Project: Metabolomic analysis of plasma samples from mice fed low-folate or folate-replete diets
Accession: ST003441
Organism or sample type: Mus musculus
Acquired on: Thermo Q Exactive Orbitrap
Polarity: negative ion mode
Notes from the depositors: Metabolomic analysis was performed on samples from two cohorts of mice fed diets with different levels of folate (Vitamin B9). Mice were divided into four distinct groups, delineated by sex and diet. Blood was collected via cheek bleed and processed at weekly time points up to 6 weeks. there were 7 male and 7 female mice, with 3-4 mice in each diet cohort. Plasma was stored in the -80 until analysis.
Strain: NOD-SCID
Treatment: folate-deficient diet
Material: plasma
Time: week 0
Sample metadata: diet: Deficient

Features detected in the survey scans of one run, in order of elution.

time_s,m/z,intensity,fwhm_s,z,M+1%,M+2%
3,114.936,1.9e5,4,-,-,-
6,89.025,2.9e5,22,-,-,-
13,143.108,2.6e5,11,-,-,-
22,105.936,2.0e5,33,-,-,-
26,123.902,1.8e5,32,-,-,-
28,116.929,3.6e5,89,-,-,-
28,89.025,2.8e5,7,-,-,-
28,192.912,4.8e4,87,-,-,-
30,139.007,4.2e5,38,-,-,-
32,143.916,5.4e4,91,-,-,-
36,274.881,4.0e4,86,-,-,-
41,117.929,4.4e4,87,-,-,-
49,125.900,7.6e4,10,1,16,-
53,89.025,3.0e5,24,-,-,-
58,105.936,2.1e5,34,-,-,-
60,89.025,2.7e5,5,1,4,-
62,123.902,2.1e5,33,-,-,-
67,139.007,4.3e5,24,-,-,-
67,89.025,3.0e5,7,-,-,-
67,123.902,2.2e5,13,-,-,-
67,205.868,4.5e4,73,-,-,-
70,105.936,2.2e5,16,-,-,-
76,89.025,2.8e5,16,-,-,-
81,139.007,4.3e5,9,-,-,-
81,203.869,4.9e4,78,-,-,-
81,79.957,4.5e4,83,-,-,-
82,143.108,2.8e5,6,-,-,-
84,343.064,4.5e4,86,-,-,-
88,194.869,1.7e5,82,-,-,-
88,212.835,1.1e5,90,-,-,-
88,205.833,9.1e4,51,-,-,-
88,169.834,8.3e4,39,-,-,-
88,171.832,4.2e4,8,-,-,-
89,105.936,2.1e5,12,-,-,-
89,196.867,1.7e5,78,-,-,-
89,167.837,6.0e4,8,-,-,-
89,198.865,4.5e4,67,-,-,-
90,907.539,7.0e4,6,-,-,-
90,91.030,4.4e4,74,-,-,-
91,881.525,4.4e5,16,1,48,-
